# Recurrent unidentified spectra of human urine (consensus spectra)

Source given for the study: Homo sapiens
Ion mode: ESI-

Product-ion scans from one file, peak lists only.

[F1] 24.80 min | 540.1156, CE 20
|MZ|int|
|:---|:---|
|187.006|3|
|268.982|100|
|269.986|3|
|312.972|18|
|367.158|4|
|471.241|4|
|472.196|3|
|473.283|3|
|480.309|2|

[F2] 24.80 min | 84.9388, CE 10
|MZ|int|
|:---|:---|
|57.034|1|
|84.938|100|

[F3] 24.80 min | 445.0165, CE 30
|MZ|int|
|:---|:---|
|104.953|3|
|131.035|100|
|132.038|5|
|268.982|14|
|298.144|3|
|378.101|3|

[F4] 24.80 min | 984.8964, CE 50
|MZ|int|
|:---|:---|
|60.985|100|
|78.956|4|
|118.990|12|
|268.981|43|

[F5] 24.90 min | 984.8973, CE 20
|MZ|int|
|:---|:---|
|60.985|14|
|268.981|8|
|312.971|21|
|354.959|100|
|355.963|4|
|396.947|2|
|648.933|4|

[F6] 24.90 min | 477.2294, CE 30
|MZ|int|
|:---|:---|
|96.959|9|
|187.006|1|
|405.211|1|
|477.229|100|

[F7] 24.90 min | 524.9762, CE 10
|MZ|int|
|:---|:---|
|312.972|1|
|320.871|1|
|388.858|1|
|524.975|100|

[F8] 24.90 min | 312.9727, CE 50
|MZ|int|
|:---|:---|
|68.995|6|
|91.021|3|
|93.000|2|
|118.992|100|
|183.011|10|
|184.015|8|
|185.007|4|

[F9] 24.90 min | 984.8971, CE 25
|MZ|int|
|:---|:---|
|60.985|53|
|268.981|33|
|312.971|36|
|354.959|100|
|355.962|4|

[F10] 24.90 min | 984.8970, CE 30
|MZ|int|
|:---|:---|
|60.985|100|
|268.981|87|
|269.984|2|
|312.971|42|
|354.959|47|

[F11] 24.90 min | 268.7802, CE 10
|MZ|int|
|:---|:---|
|92.928|1|
|126.905|1|
|152.883|1|
|210.842|1|
|268.779|100|

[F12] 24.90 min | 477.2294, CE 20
|MZ|int|
|:---|:---|
|187.006|1|
|268.982|1|
|477.229|100|

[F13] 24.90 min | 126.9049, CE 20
|MZ|int|
|:---|:---|
|82.944|1|
|126.905|100|

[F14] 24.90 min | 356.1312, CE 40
|MZ|int|
|:---|:---|
|61.988|7|
|83.931|83|
|84.938|3|
|85.946|3|
|92.928|8|
|94.925|14|
|99.926|27|
|100.934|6|
|101.941|62|
|112.985|3|
|116.928|11|
|117.928|3|
|162.841|3|
|176.859|2|
|194.082|3|
|227.202|100|
|228.206|3|
|238.836|3|
|299.080|3|
|310.125|5|
|312.141|3|
|330.151|3|

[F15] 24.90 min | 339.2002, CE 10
|MZ|int|
|:---|:---|
|339.018|1|
|339.127|6|
|339.200|100|
|339.232|1|

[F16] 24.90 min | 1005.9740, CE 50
|MZ|int|
|:---|:---|
|78.956|9|
|92.993|13|
|142.990|35|
|149.994|9|
|169.921|5|
|170.984|5|
|185.916|6|
|242.984|7|
|281.936|100|
|298.938|8|
|301.942|12|
|315.941|13|
|361.924|5|
|381.929|16|
|411.940|16|
|413.957|23|
|431.946|27|
|503.949|8|
|511.934|7|
|523.954|25|
|543.961|19|
|623.950|10|

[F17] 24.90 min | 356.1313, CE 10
|MZ|int|
|:---|:---|
|94.925|1|
|112.985|2|
|119.947|1|
|129.975|1|
|220.871|4|
|220.966|1|
|270.798|1|
|288.859|6|
|312.140|11|
|330.151|41|
|356.130|100|

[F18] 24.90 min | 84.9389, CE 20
|MZ|int|
|:---|:---|
|57.034|1|
|84.939|100|

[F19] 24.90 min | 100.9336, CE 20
|MZ|int|
|:---|:---|
|83.931|2|
|100.933|100|

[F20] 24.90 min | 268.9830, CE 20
|MZ|int|
|:---|:---|
|118.992|31|
|246.981|1|
|268.983|100|

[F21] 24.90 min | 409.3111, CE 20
|MZ|int|
|:---|:---|
|152.995|6|
|340.203|2|
|341.197|1|
|391.234|11|
|392.236|2|
|409.310|100|

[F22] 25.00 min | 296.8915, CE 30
|MZ|int|
|:---|:---|
|92.928|100|
|102.957|49|
|112.985|4|
|229.039|7|
|238.836|15|

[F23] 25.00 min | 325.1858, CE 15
|MZ|int|
|:---|:---|
|121.944|2|
|129.976|1|
|256.825|2|
|257.857|1|
|325.185|100|

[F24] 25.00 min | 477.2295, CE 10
|MZ|int|
|:---|:---|
|312.972|1|
|477.229|100|

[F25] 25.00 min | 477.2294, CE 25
|MZ|int|
|:---|:---|
|96.959|2|
|187.006|1|
|268.982|1|
|477.229|100|

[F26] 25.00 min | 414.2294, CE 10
|MZ|int|
|:---|:---|
|278.829|2|
|288.858|1|
|357.159|1|
|369.979|1|
|414.228|100|

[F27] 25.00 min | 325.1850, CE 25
|MZ|int|
|:---|:---|
|131.036|1|
|325.184|100|

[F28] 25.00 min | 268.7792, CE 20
|MZ|int|
|:---|:---|
|118.992|100|
|126.904|3|
|246.981|2|
|268.779|15|

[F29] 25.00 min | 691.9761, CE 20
|MZ|int|
|:---|:---|
|80.008|2|
|112.984|1|
|118.922|1|
|176.025|1|
|187.005|4|
|250.800|1|
|268.982|19|
|306.786|1|
|312.971|18|
|313.975|3|
|355.156|4|
|361.810|1|
|375.670|1|
|408.472|1|
|445.518|1|
|472.358|1|
|568.574|1|
|577.967|20|
|645.531|9|
|646.533|3|
|649.159|1|
|691.976|100|

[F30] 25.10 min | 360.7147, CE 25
|MZ|int|
|:---|:---|
|126.904|9|
|157.011|1|
|187.006|1|
|360.714|100|

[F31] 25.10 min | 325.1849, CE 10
|MZ|int|
|:---|:---|
|256.825|1|
|325.184|100|

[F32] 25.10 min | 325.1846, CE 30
|MZ|int|
|:---|:---|
|131.036|3|
|183.012|2|
|325.184|100|

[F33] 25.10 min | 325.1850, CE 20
|MZ|int|
|:---|:---|
|325.184|100|

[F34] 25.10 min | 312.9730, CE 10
|MZ|int|
|:---|:---|
|268.983|100|
|269.986|4|
|312.973|9|

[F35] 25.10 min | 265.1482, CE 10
|MZ|int|
|:---|:---|
|112.985|2|
|150.916|1|
|196.869|7|
|196.921|1|
|197.869|1|
|265.148|100|

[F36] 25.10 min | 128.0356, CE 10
|MZ|int|
|:---|:---|
|84.939|2|
|128.035|100|

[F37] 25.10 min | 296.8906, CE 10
|MZ|int|
|:---|:---|
|92.928|100|
|102.956|46|
|160.915|16|
|170.944|9|
|228.903|92|
|229.054|6|
|238.836|4|

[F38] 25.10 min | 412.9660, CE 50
|MZ|int|
|:---|:---|
|79.956|12|
|92.926|5|
|96.959|27|
|99.924|11|
|102.928|17|
|103.928|2|
|107.049|25|
|118.894|8|
|118.923|100|
|118.991|16|
|119.923|8|
|128.927|2|
|168.988|12|
|178.910|7|
|187.006|18|
|194.081|3|
|205.158|4|
|208.824|4|
|300.087|4|
|340.155|46|
|342.134|6|
|357.158|14|

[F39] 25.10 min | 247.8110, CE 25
|MZ|int|
|:---|:---|
|57.975|48|
|61.988|5|
|119.947|3|
|121.944|3|
|134.877|1|
|179.054|1|
|184.002|5|
|185.872|1|
|203.838|2|
|247.810|100|

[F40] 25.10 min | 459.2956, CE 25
|MZ|int|
|:---|:---|
|102.956|1|
|119.947|3|
|129.976|1|
|146.966|1|
|254.828|2|
|264.857|1|
|459.294|100|

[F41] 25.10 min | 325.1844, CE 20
|MZ|int|
|:---|:---|
|131.036|1|
|325.184|100|

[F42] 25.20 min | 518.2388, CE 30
|MZ|int|
|:---|:---|
|101.941|8|
|119.947|14|
|129.976|2|
|145.931|14|
|146.966|2|
|160.842|3|
|178.920|2|
|189.869|2|
|384.252|69|
|385.260|37|
|428.242|26|
|429.250|100|
|430.252|3|
|460.297|6|
|473.239|44|
|518.235|2|

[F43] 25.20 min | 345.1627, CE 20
|MZ|int|
|:---|:---|
|92.927|1|
|158.938|1|
|208.824|1|
|208.844|1|
|277.144|4|
|280.983|2|
|345.162|100|

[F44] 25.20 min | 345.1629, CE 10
|MZ|int|
|:---|:---|
|208.824|1|
|276.832|2|
|277.144|3|
|280.983|4|
|345.162|100|

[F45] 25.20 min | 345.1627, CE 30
|MZ|int|
|:---|:---|
|92.927|2|
|114.948|1|
|116.927|1|
|134.036|1|
|208.824|2|
|209.079|1|
|277.144|1|
|327.152|1|
|345.162|100|

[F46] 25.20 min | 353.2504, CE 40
|MZ|int|
|:---|:---|
|61.988|1|
|96.960|7|
|99.925|1|
|100.934|1|
|116.928|2|
|122.975|1|
|210.821|1|
|293.179|2|
|337.218|1|
|338.225|1|
|353.249|100|

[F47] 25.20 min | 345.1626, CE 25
|MZ|int|
|:---|:---|
|92.927|1|
|134.036|1|
|158.938|1|
|208.824|1|
|277.144|3|
|280.982|2|
|345.162|100|

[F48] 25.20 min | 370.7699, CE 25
|MZ|int|
|:---|:---|
|83.050|4|
|92.927|4|
|116.928|6|
|134.865|6|
|139.908|35|
|141.906|17|
|166.836|15|
|178.815|5|
|183.858|13|
|185.856|27|
|196.869|3|
|226.923|28|
|228.920|14|
|254.828|7|
|255.748|41|
|272.871|10|
|283.754|100|
|285.717|14|
|303.201|4|
|311.168|6|
|327.163|5|
|370.769|4|

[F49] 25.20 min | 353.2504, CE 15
|MZ|int|
|:---|:---|
|293.179|1|
|353.249|100|

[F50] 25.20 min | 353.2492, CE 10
|MZ|int|
|:---|:---|
|353.143|2|
|353.249|100|

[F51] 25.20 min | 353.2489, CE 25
|MZ|int|
|:---|:---|
|116.928|1|
|353.248|100|

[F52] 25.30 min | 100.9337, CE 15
|MZ|int|
|:---|:---|
|99.926|4|
|100.933|100|

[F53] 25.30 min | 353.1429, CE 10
|MZ|int|
|:---|:---|
|352.086|2|
|352.224|1|
|353.092|1|
|353.142|100|
|353.249|1|

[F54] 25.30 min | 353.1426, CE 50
|MZ|int|
|:---|:---|
|83.930|3|
|84.938|17|
|96.959|6|
|99.925|37|
|100.933|30|
|101.933|2|
|116.928|100|
|117.928|8|
|272.129|4|
|273.132|2|

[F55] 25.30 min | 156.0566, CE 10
|MZ|int|
|:---|:---|
|155.048|1|
|155.061|1|
|155.874|1|
|156.057|100|

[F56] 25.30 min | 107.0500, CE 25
|MZ|int|
|:---|:---|
|95.050|1|
|107.050|100|

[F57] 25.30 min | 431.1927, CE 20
|MZ|int|
|:---|:---|
|100.932|1|
|117.020|4|
|144.922|1|
|178.910|1|
|230.012|1|
|363.220|1|
|413.181|1|
|414.188|1|
|431.192|100|

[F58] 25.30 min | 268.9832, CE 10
|MZ|int|
|:---|:---|
|118.992|1|
|246.981|2|
|268.983|100|

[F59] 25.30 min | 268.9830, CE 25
|MZ|int|
|:---|:---|
|118.992|100|
|126.904|5|
|268.983|64|

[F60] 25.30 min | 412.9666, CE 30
|MZ|int|
|:---|:---|
|102.928|3|
|118.923|9|
|118.992|16|
|168.988|100|
|169.991|3|
|187.006|43|
|188.009|2|
|203.001|2|
|218.985|22|
|357.158|5|
|368.976|4|

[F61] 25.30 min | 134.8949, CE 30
|MZ|int|
|:---|:---|
|66.010|1|
|92.025|1|
|99.926|17|
|134.895|100|

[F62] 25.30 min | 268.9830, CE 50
|MZ|int|
|:---|:---|
|68.995|18|
|118.992|100|
|126.904|43|

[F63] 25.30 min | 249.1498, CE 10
|MZ|int|
|:---|:---|
|112.985|3|
|249.150|100|
